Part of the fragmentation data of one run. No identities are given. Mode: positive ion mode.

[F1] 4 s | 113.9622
53.012(7.64);54.011(5.63)
55.928(6.41);56.952(2.59)
62.016(2.85);71.946(4.60)
72.933(100.00);73.933(7.19)
74.927(2.53);79.053(3.04)
82.013(24.22);83.009(3.43)
84.008(4.28);85.010(2.07)
89.040(3.37);91.010(7.32)
92.011(2.40);93.007(2.27)
105.939(6.74);107.939(2.33)
113.962(6.67)

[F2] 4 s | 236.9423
55.924(13.82);84.954(13.34)
96.937(10.43);99.952(10.53)
132.906(22.18);133.913(100.00)
134.914(10.06);138.960(12.93)
149.906(42.24);150.032(11.28)
150.913(36.28);151.925(54.20)
156.972(8.60);166.960(9.35)
167.919(38.77);168.970(33.50)
169.932(12.96);171.925(9.12)
177.908(12.68);194.954(13.87)
195.915(40.45);213.930(10.20)

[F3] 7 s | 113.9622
53.011(10.35);55.930(7.26)
56.960(4.55);61.921(2.86)
70.065(4.40);71.922(5.28)
72.932(100.00);73.935(5.94)
74.930(4.40);77.037(2.79)
82.009(22.45);83.011(14.16)
84.008(3.96);89.034(2.86)
91.010(19.67);92.993(2.79)
97.028(5.36);97.896(2.35)
100.023(4.48);103.941(2.49)
113.960(16.06)

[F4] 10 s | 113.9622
53.009(4.22);55.928(15.44)
56.955(11.86);65.037(2.19)
67.037(2.51);71.948(3.69)
72.930(100.00);73.926(6.36)
74.937(3.90);82.009(10.85)
84.085(5.55);91.014(5.13)
93.012(5.08);96.947(2.67)
97.058(2.88)

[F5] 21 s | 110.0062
55.925(18.76);68.979(13.85)
70.931(17.61);71.946(27.34)
72.933(100.00);73.933(3.85)
74.932(11.74);80.044(15.78)
80.936(21.56);81.043(4.43)
81.935(48.02);82.046(10.21)
82.933(9.91);84.011(6.06)
86.938(5.58);92.044(5.49)
93.056(21.85);95.948(17.71)
97.949(6.74);98.960(24.35)
99.944(9.63);100.953(6.35)

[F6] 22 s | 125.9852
53.936(15.98);55.925(58.15)
66.016(10.20);68.976(50.83)
69.929(21.46);70.934(10.20)
71.925(44.90);72.933(52.20)
74.086(7.15);76.024(6.24)
81.041(9.13);84.006(13.55)
84.956(100.00);85.932(14.92)
86.940(11.87);88.934(13.09)
96.959(33.03);97.074(9.28)
109.043(21.15);110.045(6.54)
110.957(6.24);113.967(8.53)

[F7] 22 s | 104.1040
56.043(0.66);58.059(14.75)
59.064(1.23);60.073(28.03)
61.083(1.73);71.068(0.65)
77.033(1.21);78.039(1.31)
88.069(0.88);104.104(100.00)

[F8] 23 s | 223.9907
55.928(4.46);56.932(6.35)
74.946(4.68);95.972(4.92)
96.955(5.95);97.967(100.00)
98.968(6.01);99.966(6.55)
100.930(10.03);113.960(15.73)
114.947(4.56);117.930(4.42)
124.887(7.23);137.961(8.10)
138.963(14.21);140.955(9.67)
141.958(22.75);145.930(8.26)
149.904(9.48);158.968(3.96)
166.958(4.34);167.919(15.80)

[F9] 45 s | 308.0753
83.046(26.07);93.007(23.34)
95.046(31.93);107.005(44.63)
111.041(40.43);116.009(59.47)
121.026(28.03);125.016(46.48)
139.040(31.42);148.028(39.18)
151.008(42.04);152.986(26.12)
162.027(65.82);164.023(25.73)
167.003(61.04);171.030(78.91)
176.022(43.73);180.040(26.61)
185.030(93.70);194.035(100.00)
203.041(37.35);213.013(42.99)

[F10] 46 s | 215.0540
65.033(21.42);83.046(43.29)
96.959(35.16);107.067(18.63)
111.045(28.56);115.934(33.76)
121.044(21.70);124.947(23.39)
134.007(31.23);136.973(22.83)
148.986(24.65);151.028(23.11)
153.074(18.76);155.007(19.32)
158.965(44.26);167.969(36.28)
169.048(28.44);173.016(29.13)
195.003(17.79);197.042(21.70)
199.078(41.75);215.051(100.00)

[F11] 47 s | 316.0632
69.027(23.05);77.033(15.25)
83.044(40.16);93.030(16.89)
95.046(63.77);111.041(100.00)
121.028(19.87);129.051(65.82)
139.037(56.84);140.965(15.91)
147.064(65.67);157.049(33.35)
184.994(16.20);193.073(16.85)
200.988(45.51);210.972(10.58)
228.976(25.59);246.993(14.29)
254.996(12.67);265.006(13.57)
297.000(12.55);307.010(26.37)

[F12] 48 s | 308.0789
93.007(24.80);95.048(28.59)
107.003(41.77);111.045(32.76)
116.012(43.33);121.026(25.98)
125.016(63.87);139.035(30.22)
148.028(34.84);151.003(36.74)
152.988(25.61);162.027(56.35)
167.005(41.97);171.027(84.03)
176.027(44.53);180.035(29.49)
185.030(86.82);194.032(100.00)
199.977(39.58);203.041(40.55)
213.004(30.64);245.981(27.93)

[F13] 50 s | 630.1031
227.958(3.12);250.902(4.83)
253.994(3.26);306.010(8.32)
333.025(3.64);341.354(3.95)
348.052(27.98);349.056(4.43)
364.003(35.94);365.019(8.17)
376.042(3.84);392.044(8.97)
394.056(86.18);395.056(15.42)
396.053(3.46);420.035(5.21)
421.034(10.25);438.046(100.00)
439.053(37.96);440.061(6.69)
441.062(3.56);546.976(3.57)

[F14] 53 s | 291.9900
113.938(15.25);115.954(13.06)
125.974(15.83);128.963(18.64)
131.950(13.32);140.965(9.69)
143.951(10.33);153.967(9.67)
154.974(7.01);155.984(10.08)
157.966(27.49);165.973(8.31)
166.981(7.00);171.981(15.01)
181.970(25.15);182.971(8.00)
199.977(100.00);200.977(14.28)
210.903(8.33);227.971(14.56)
245.981(18.92);246.996(7.12)

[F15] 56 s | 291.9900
97.979(5.40);113.936(14.42)
115.956(7.14);125.978(15.88)
128.963(11.32);131.943(13.26)
140.965(10.66);143.954(8.42)
153.967(6.67);155.989(13.09)
157.966(23.22);158.971(6.23)
165.968(6.36);171.979(11.63)
181.973(21.85);182.971(5.97)
194.940(6.85);199.977(100.00)
200.979(12.16);227.974(9.59)
245.984(13.98);246.990(6.39)

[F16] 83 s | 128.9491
55.927(27.27);57.922(19.95)
60.981(11.07);68.986(11.93)
69.988(6.29);70.937(8.77)
71.925(39.43);72.933(100.00)
78.993(8.05);81.933(14.92)
88.978(6.18);89.932(13.31)
95.946(8.05);96.957(17.43)
97.951(9.02);98.958(24.69)
100.953(6.51);113.960(36.08)
115.963(23.94);122.963(11.25)
124.963(12.94);126.956(8.41)

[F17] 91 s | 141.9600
55.927(5.72);56.932(7.43)
59.923(17.21);60.983(83.79)
62.977(35.82);67.923(10.06)
71.934(5.39);72.932(10.12)
83.927(9.79);84.957(47.19)
97.967(22.44);98.958(11.27)
99.966(12.54);100.955(43.55)
102.010(90.43);102.955(10.61)
104.004(100.00);113.962(11.11)
115.053(8.53);118.964(5.28)
120.019(12.71);122.014(14.79)

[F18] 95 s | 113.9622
53.009(9.09);55.928(8.36)
56.960(2.88);63.014(2.05)
64.975(4.20);72.933(100.00)
73.931(6.06);74.920(5.18)
80.989(7.23);82.007(6.21)
89.028(11.15);95.008(4.94)
96.081(2.30);96.947(2.30)

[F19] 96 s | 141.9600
56.937(5.86);59.926(18.29)
60.978(99.66);61.937(6.67)
62.977(38.48);72.935(3.49)
81.987(12.78);83.927(10.46)
84.956(51.22);90.915(3.23)
97.965(9.04);98.956(12.83)
100.955(52.49);102.010(100.00)
102.951(7.93);104.004(72.41)
113.964(5.91);115.050(4.50)
120.019(9.09);122.016(10.55)
125.025(8.64);127.053(3.69)

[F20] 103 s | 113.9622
53.017(2.46);55.925(6.95)
58.060(2.08);59.918(9.67)
63.019(3.58);71.934(4.01)
72.933(100.00);73.931(6.30)
74.929(3.04);82.009(15.87)
89.038(4.91);91.014(3.52)
92.019(3.15);93.011(2.56)
113.960(3.04)

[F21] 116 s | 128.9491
55.928(31.47);60.979(13.59)
68.974(7.83);69.988(8.37)
71.923(40.50);72.932(100.00)
78.994(11.21);81.935(10.21)
84.935(6.37);86.938(6.71)
88.978(9.25);89.938(11.75)
96.955(12.25);97.949(8.37)
98.958(26.17);99.946(8.79)
113.962(23.05);115.961(34.38)
117.957(11.25);122.963(7.79)
124.963(21.79);126.954(7.33)

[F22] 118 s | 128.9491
55.927(29.44);57.922(8.48)
60.983(12.15);69.986(9.60)
70.951(8.43);71.922(28.17)
72.048(7.40);72.933(100.00)
78.993(22.68);81.933(10.19)
88.928(9.26);89.936(23.02)
96.961(18.91);97.951(11.91)
98.960(21.66);100.957(19.01)
111.961(10.24);113.964(31.54)
115.963(38.79);117.961(8.72)
122.958(15.87);124.958(19.85)

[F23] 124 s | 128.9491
55.930(26.07);60.979(12.30)
69.988(13.83);70.951(12.35)
71.923(46.68);72.933(100.00)
78.994(14.59);80.986(5.90)
81.933(9.20);87.996(15.92)
88.978(9.25);89.938(16.47)
91.051(6.81);96.955(18.81)
97.951(24.00);98.956(37.30)
100.951(8.14);113.962(38.94)
115.959(36.91);122.965(8.75)
124.963(32.45);126.959(6.26)

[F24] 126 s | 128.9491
55.928(14.14);60.981(7.73)
68.986(8.17);69.988(13.06)
70.953(7.43);71.925(32.71)
72.932(100.00);78.994(11.64)
81.933(7.97);88.002(7.29)
89.938(16.09);96.957(17.02)
97.939(17.80);98.960(28.17)
103.052(8.12);112.951(11.30)
113.964(38.62);114.976(5.92)
115.963(50.83);117.961(7.63)
122.965(7.29);124.967(19.07)

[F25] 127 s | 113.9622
53.011(5.73);55.928(13.95)
56.931(5.19);58.927(5.99)
62.958(2.59);65.035(3.31)
71.939(7.78);72.932(100.00)
73.935(7.07);74.934(7.78)
75.938(3.58);79.049(7.69)
80.963(4.38);82.007(20.03)
83.005(15.30);89.034(4.21)
91.010(2.95);96.081(3.04)
96.953(4.65);98.956(7.78)
101.936(2.50);113.960(3.49)

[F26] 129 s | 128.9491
53.922(9.17);55.927(29.71)
60.981(13.46);67.989(8.69)
68.990(9.22);69.984(15.55)
71.923(33.79);72.932(100.00)
77.030(8.58);78.993(22.30)
81.933(9.01);89.936(24.50)
96.955(37.06);97.943(22.57)
98.958(46.44);100.955(9.49)
103.052(9.97);113.960(29.05)
115.961(33.30);117.955(12.66)
122.958(10.13);124.965(21.67)

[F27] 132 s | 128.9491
55.928(28.00);60.983(12.18)
69.991(14.17);70.955(8.15)
71.923(39.53);72.933(100.00)
78.994(11.83);86.928(12.23)
88.002(9.97);88.976(6.82)
89.936(19.09);96.957(19.09)
97.951(19.23);98.960(23.35)
100.953(17.90);102.045(6.07)
113.962(30.74);115.963(25.93)
117.955(7.09);122.960(6.56)
124.963(16.39);126.959(7.45)

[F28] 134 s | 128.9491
55.922(13.29);57.911(8.62)
69.988(10.67);70.955(15.34)
71.925(36.74);72.932(100.00)
78.991(12.30);86.013(11.51)
88.978(13.24);89.936(11.82)
95.948(6.78);96.961(19.38)
97.949(16.82);98.958(31.27)
99.960(7.25);100.953(14.87)
109.957(9.41);113.962(23.23)
115.961(49.66);117.957(9.99)
122.960(13.56);124.961(20.86)

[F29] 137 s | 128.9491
55.927(6.40);60.979(4.97)
69.986(6.99);71.923(29.20)
72.932(100.00);78.996(10.35)
84.940(8.28);87.992(7.82)
88.980(5.06);89.938(7.50)
92.050(7.91);95.946(6.21)
96.955(21.25);97.953(14.36)
98.956(38.87);100.951(7.13)
104.058(5.38);113.962(22.40)
115.963(41.26);117.953(10.44)
122.960(6.21);124.963(19.78)

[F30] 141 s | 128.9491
55.927(15.34);60.981(11.30)
69.988(15.83);70.939(19.95)
71.925(52.88);72.933(100.00)
74.925(18.55);78.996(15.06)
81.931(9.41);88.000(9.83)
89.940(15.14);96.959(25.81)
97.951(20.92);98.960(48.54)
100.951(13.04);111.959(13.67)
113.962(35.42);115.965(65.82)
116.968(10.95);117.955(14.44)
122.965(11.93);124.958(51.90)

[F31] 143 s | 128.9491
55.927(13.21);60.983(6.41)
68.990(6.31);69.988(11.46)
70.937(6.12);71.925(35.11)
72.932(100.00);77.035(13.01)
78.989(16.08);81.927(7.24)
88.000(6.02);88.980(9.86)
89.938(13.21);96.957(25.68)
97.951(20.10);98.956(23.75)
100.955(16.76);113.960(28.86)
115.963(34.77);117.959(8.74)
122.960(9.33);124.963(27.39)

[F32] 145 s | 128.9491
55.928(15.76);60.979(9.01)
68.990(8.16);69.988(21.29)
71.925(57.47);72.933(100.00)
77.035(8.09);78.994(12.28)
81.935(10.86);88.982(10.58)
89.934(22.07);96.959(28.17)
97.949(24.34);98.958(42.09)
100.953(15.41);113.962(45.07)
115.961(62.74);117.961(9.30)
118.926(10.86);122.958(13.84)
124.965(29.32);126.961(7.45)

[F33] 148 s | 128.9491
55.925(20.56);60.981(6.52)
68.986(22.56);69.989(23.88)
70.937(12.66);71.927(30.96)
72.933(100.00);77.032(7.39)
78.993(11.34);81.935(14.66)
88.978(23.12);89.940(14.34)
96.957(51.61);97.953(18.80)
98.960(32.20);100.959(10.21)
105.027(31.15);113.962(33.15)
115.959(49.12);117.961(11.90)
122.963(9.77);124.961(25.44)

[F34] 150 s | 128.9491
55.924(13.20);60.981(10.21)
69.989(26.76);71.925(54.25)
72.932(100.00);77.033(40.09)
78.993(36.08);81.933(14.87)
84.942(17.27);87.998(13.71)
88.976(11.66);89.934(15.89)
91.053(12.02);96.957(28.71)
97.951(25.22);98.960(42.99)
100.955(18.66);113.960(23.40)
115.961(71.19);117.955(44.02)
122.967(15.01);124.965(40.53)

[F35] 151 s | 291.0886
90.103(2.37);95.048(2.42)
111.041(3.06);119.046(5.46)
123.042(60.40);124.045(6.38)
139.037(100.00);140.038(7.44)
143.045(2.68);147.044(21.19)
148.048(2.98);151.038(2.00)
161.062(9.34);163.036(2.87)
165.054(7.98);179.070(4.37)
189.054(2.55);207.067(8.34)

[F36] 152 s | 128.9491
55.927(23.51);59.921(9.82)
69.988(17.70);70.955(14.98)
71.925(31.32);72.933(100.00)
77.033(29.39);78.993(17.77)
84.946(14.48);86.930(9.75)
87.998(11.90);89.932(14.40)
91.065(11.40);96.961(23.30)
97.953(22.36);98.956(33.62)
100.955(14.40);113.962(41.06)
115.961(76.71);117.953(13.40)
122.965(11.76);124.965(43.58)

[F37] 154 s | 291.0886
95.046(2.20);111.041(2.51)
119.048(3.85);123.042(54.79)
124.047(6.16);139.037(100.00)
140.043(8.14);143.047(3.35)
147.044(20.03);148.048(2.05)
161.059(9.14);163.039(2.61)
165.052(6.52);179.070(4.22)
189.051(3.23);207.067(7.90)

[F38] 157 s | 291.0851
91.051(2.01);95.046(2.41)
111.041(2.61);119.048(3.97)
123.042(55.08);124.045(7.13)
139.037(100.00);140.041(8.18)
143.047(2.19);147.042(20.48)
151.041(2.46);161.059(8.33)
163.039(2.08);165.054(6.97)
179.075(3.50);207.067(9.28)

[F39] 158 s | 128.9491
55.930(16.54);60.978(13.84)
68.983(38.38);69.988(35.33)
71.923(37.16);72.933(100.00)
78.996(30.37);81.929(22.28)
84.942(12.18);89.936(20.89)
96.955(30.71);97.955(29.25)
98.960(66.31);100.949(13.49)
103.056(12.62);110.006(12.10)
113.964(38.04);115.959(63.87)
117.961(17.41);122.963(22.11)
124.963(41.87);126.959(17.49)

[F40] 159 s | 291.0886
91.049(4.79);111.045(3.08)
113.940(2.33);119.048(5.24)
123.042(55.18);124.047(10.32)
127.035(2.36);139.040(100.00)
140.041(9.89);143.049(4.21)
147.044(25.93);151.041(2.85)
161.062(11.11);163.034(3.31)
164.041(2.58);165.057(11.82)
178.044(2.55);179.073(3.75)
189.060(2.08);199.974(2.74)
207.064(10.64);231.049(2.54)

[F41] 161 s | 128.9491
55.928(45.26);69.989(13.89)
71.925(33.20);72.932(100.00)
78.993(25.88);81.931(20.39)
84.940(10.65);86.017(9.74)
88.978(10.06);89.936(20.21)
95.952(9.74);96.959(18.14)
97.951(27.29);98.958(80.13)
99.958(10.57);100.957(30.79)
103.044(24.29);113.964(51.51)
115.961(80.62);117.950(17.22)
122.963(11.82);124.961(47.00)

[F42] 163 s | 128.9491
55.921(20.31);61.924(21.50)
69.988(26.88);71.925(57.52)
72.932(100.00);78.991(37.38)
81.935(13.94);84.948(13.84)
88.002(20.80);88.978(31.69)
89.936(25.51);96.957(29.44)
97.951(37.08);98.956(85.40)
100.955(26.20);102.045(11.98)
113.962(63.28);115.053(15.89)
115.963(86.87);117.957(20.12)
124.965(54.83);126.961(35.82)

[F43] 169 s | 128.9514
68.988(27.42);69.991(16.37)
71.923(32.28);72.932(89.84)
78.996(23.29);81.935(13.35)
84.940(23.38);86.932(25.76)
88.978(15.82);89.944(12.79)
95.952(10.81);96.953(20.43)
97.951(18.76);98.956(64.70)
99.940(10.65);100.955(17.88)
113.960(58.59);115.961(100.00)
117.959(14.62);122.965(17.33)
124.963(60.01);126.949(12.72)

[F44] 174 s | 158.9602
55.930(19.65);56.932(5.60)
60.983(6.02);62.996(5.39)
71.925(34.72);72.932(100.00)
76.927(4.85);77.033(5.90)
89.038(8.48);89.938(32.13)
90.942(8.15);96.957(12.92)
97.967(11.35);106.988(12.76)
113.962(8.94);116.975(5.60)
117.933(12.31);118.039(11.22)
118.926(6.20);119.086(5.63)
131.046(5.39);146.073(5.78)

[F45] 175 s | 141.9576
56.935(3.37);57.926(5.64)
59.923(14.36);60.979(100.00)
61.923(4.37);62.975(23.73)
74.943(2.85);77.033(2.88)
80.965(4.79);84.957(10.28)
97.967(3.43);98.958(4.34)
100.953(39.36);102.010(35.79)
103.048(12.74);104.006(34.91)
115.050(9.28);122.016(6.04)
127.048(4.97);128.063(5.37)
130.964(4.13);139.054(3.37)

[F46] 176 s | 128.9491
69.989(25.78);70.939(19.12)
71.923(21.00);72.932(50.49)
77.035(23.68);78.994(33.59)
81.931(32.37);84.937(12.02)
88.000(11.80);88.997(9.34)
96.959(17.31);97.951(25.12)
98.958(70.46);100.953(21.00)
102.041(10.72);103.050(15.21)
113.967(78.12);115.965(100.00)
117.959(22.67);122.963(17.24)
124.963(62.84);126.959(13.18)

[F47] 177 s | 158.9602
55.928(18.10);60.983(4.96)
62.995(3.94);71.922(24.68)
72.932(100.00);73.933(4.14)
76.927(5.06);77.032(4.98)
89.034(10.04);89.934(19.80)
90.047(8.64);90.948(7.07)
96.955(21.56);97.963(10.14)
105.067(5.77);113.964(6.53)
116.977(4.65);117.935(8.31)
118.037(7.17);119.042(5.97)
129.070(4.40);146.036(4.70)

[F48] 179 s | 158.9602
55.928(19.13);71.927(23.51)
72.933(100.00);73.929(8.22)
77.033(5.91);79.051(10.35)
89.038(6.73);89.936(28.12)
90.940(13.66);91.053(7.31)
96.957(26.37);97.961(12.10)
103.052(5.55);105.069(6.55)
106.988(7.98);113.964(6.84)
115.053(7.22);116.067(8.10)
117.935(14.12);118.037(8.69)
131.051(6.87);145.068(5.67)

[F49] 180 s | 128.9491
60.981(14.77);68.988(13.37)
69.989(20.75);71.927(10.86)
72.933(48.22);77.033(25.93)
78.994(35.08);80.938(19.42)
84.940(11.08);88.002(15.66)
96.959(20.17);97.953(32.57)
98.958(64.26);99.944(14.70)
100.953(23.05);102.043(13.00)
113.960(69.48);115.961(100.00)
117.957(25.71);122.963(16.10)
124.961(57.81);127.051(13.81)

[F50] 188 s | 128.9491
55.928(9.66);69.988(19.96)
71.923(17.59);72.933(38.84)
77.033(30.64);78.037(9.66)
78.996(18.42);81.935(10.88)
88.002(11.19);91.051(16.76)
97.945(21.12);98.960(69.09)
100.955(19.19);102.043(41.58)
103.050(19.78);113.960(71.14)
115.053(34.55);115.961(100.00)
117.957(19.96);122.958(14.39)
124.965(43.75);127.053(29.42)

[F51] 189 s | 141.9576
57.922(3.80);59.924(15.75)
60.979(100.00);61.919(5.87)
62.974(23.28);77.035(4.16)
80.969(4.98);82.927(8.46)
84.957(7.21);91.053(5.83)
98.962(4.05);100.953(32.71)
102.010(36.62);102.951(9.31)
104.006(37.82);105.069(5.05)
115.055(30.37);117.070(4.27)
120.024(4.66);122.018(5.30)
128.058(13.26);129.068(4.37)

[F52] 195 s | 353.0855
83.044(8.80);85.025(2.58)
111.043(12.70);117.032(3.75)
123.042(6.96);129.051(4.86)
133.029(2.27);134.036(3.98)
135.042(6.63);139.040(2.62)
145.026(11.03);161.023(5.00)
163.039(100.00);164.044(6.22)
179.034(6.39);207.029(3.68)

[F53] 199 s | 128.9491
68.934(11.70);69.989(24.10)
71.923(13.24);72.930(41.58)
77.033(29.25);78.994(19.38)
81.933(19.87);82.933(23.89)
89.001(11.77);97.949(24.17)
98.958(80.91);99.944(14.31)
100.951(33.33);102.041(13.11)
103.050(24.60);113.962(45.95)
115.965(100.00);116.970(11.77)
117.957(15.01);122.960(39.40)
124.965(55.62);126.965(14.59)

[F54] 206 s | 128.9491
60.979(13.32);69.989(38.01)
70.986(12.01);72.932(26.68)
77.035(21.06);78.994(17.76)
84.937(11.84);88.002(15.48)
89.003(10.41);91.049(18.96)
97.949(27.61);98.958(64.65)
100.957(26.76);102.045(10.08)
103.052(10.87);113.962(30.74)
115.053(9.56);115.961(100.00)
117.959(38.18);122.963(13.21)
124.961(50.24);126.961(14.79)

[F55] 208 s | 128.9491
60.976(11.65);69.988(30.42)
70.987(8.72);72.930(27.27)
77.035(18.02);81.929(9.94)
88.002(12.12);89.030(10.31)
91.051(15.73);92.930(11.11)
97.951(27.44);98.958(67.43)
99.946(10.00);100.953(23.18)
103.048(12.49);113.962(37.33)
115.961(100.00);116.970(24.35)
117.959(19.62);122.965(21.31)
124.963(48.22);126.956(12.44)

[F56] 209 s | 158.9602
55.928(14.89);60.981(6.17)
63.016(12.06);71.923(14.89)
72.932(42.31);76.927(7.31)
77.035(17.48);79.047(8.64)
89.034(100.00);89.926(10.44)
90.047(8.64);91.051(6.61)
96.955(25.81);102.010(4.75)
103.050(5.59);105.060(11.45)
107.047(7.31);117.032(35.45)
117.933(9.53);135.042(25.20)
144.045(6.99);145.029(10.96)

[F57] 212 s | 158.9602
55.925(8.88);63.016(19.17)
71.925(22.06);72.930(70.51)
77.033(17.97);79.051(9.08)
89.036(100.00);89.936(12.16)
91.051(5.91);96.957(8.13)
97.969(13.35);102.008(5.47)
103.054(6.25);105.067(8.95)
107.045(23.97);113.964(5.26)
115.053(4.82);117.034(39.23)
119.077(5.50);133.104(6.08)
135.045(30.66);145.026(7.79)

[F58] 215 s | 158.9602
55.927(7.46);63.016(13.42)
71.925(24.34);72.932(40.38)
76.929(8.52);77.033(15.62)
89.034(100.00);89.940(9.43)
90.934(4.80);91.053(5.04)
96.959(7.81);97.961(6.10)
105.062(4.63);107.052(13.94)
113.962(4.69);115.050(6.04)
117.032(32.30);117.955(4.92)
119.080(5.10);133.064(6.78)
135.042(16.36);145.029(5.45)

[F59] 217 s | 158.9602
55.932(14.36);60.981(9.44)
63.018(12.52);71.923(15.01)
72.932(55.57);73.931(5.60)
76.931(13.32);77.037(11.66)
79.049(9.72);89.034(100.00)
89.938(11.31);91.049(6.05)
92.015(5.85);96.957(10.55)
103.050(6.33);105.067(7.43)
106.988(8.40);115.053(6.19)
117.030(42.85);131.084(7.85)
135.047(13.45);145.026(9.48)

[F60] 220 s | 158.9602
55.928(9.99);60.979(10.61)
63.014(11.58);71.923(25.42)
72.932(64.31);77.035(25.42)
84.961(16.17);89.034(100.00)
89.936(19.75);90.041(11.49)
91.048(17.32);96.961(14.84)
102.008(11.93);103.050(10.69)
105.069(10.56);106.990(10.96)
115.053(9.10);117.034(36.94)
118.044(11.62);119.084(10.69)
135.045(27.71);145.024(14.45)

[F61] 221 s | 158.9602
55.925(16.48);63.018(9.17)
71.925(14.22);72.932(49.05)
77.033(23.55);79.051(10.34)
89.036(100.00);89.938(10.03)
90.043(15.47);91.053(10.22)
96.957(8.16);98.962(8.36)
103.052(15.89);105.065(11.11)
115.050(16.64);116.062(11.11)
117.032(36.62);117.930(8.20)
118.035(9.48);131.082(14.26)
135.042(27.71);145.029(9.72)

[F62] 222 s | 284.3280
60.075(2.35);110.978(0.56)
135.047(0.77);139.045(1.18)
153.019(1.73);156.883(0.69)
161.028(0.66);163.034(1.43)
172.865(0.72);178.020(0.79)
189.865(1.48);201.011(0.86)
203.920(0.58);206.011(0.93)
213.057(0.59);214.883(0.78)
215.877(0.66);218.870(0.84)
226.925(0.95);257.052(0.82)
268.273(0.61);284.332(100.00)

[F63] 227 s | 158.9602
63.018(15.06);71.925(28.76)
72.932(80.37);77.033(37.30)
79.049(14.81);89.036(100.00)
89.934(22.07);90.944(12.41)
91.048(21.14);96.955(15.55)
105.069(17.15);106.990(12.29)
115.057(20.47);116.049(33.13)
117.030(59.91);119.082(17.27)
120.013(13.89);129.070(12.29)
131.082(13.15);133.099(17.21)
135.040(44.38);145.026(13.71)

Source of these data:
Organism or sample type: Tasmannia piperita
Mass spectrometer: Xevo G2 XS Tof
Preparation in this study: Plant extract analysed by UPLC-QTOF (Xevo G2 XS) in data-dependent acquisition mode.
Method: collision energy ramp 15-30 V
Material: plant extract
Data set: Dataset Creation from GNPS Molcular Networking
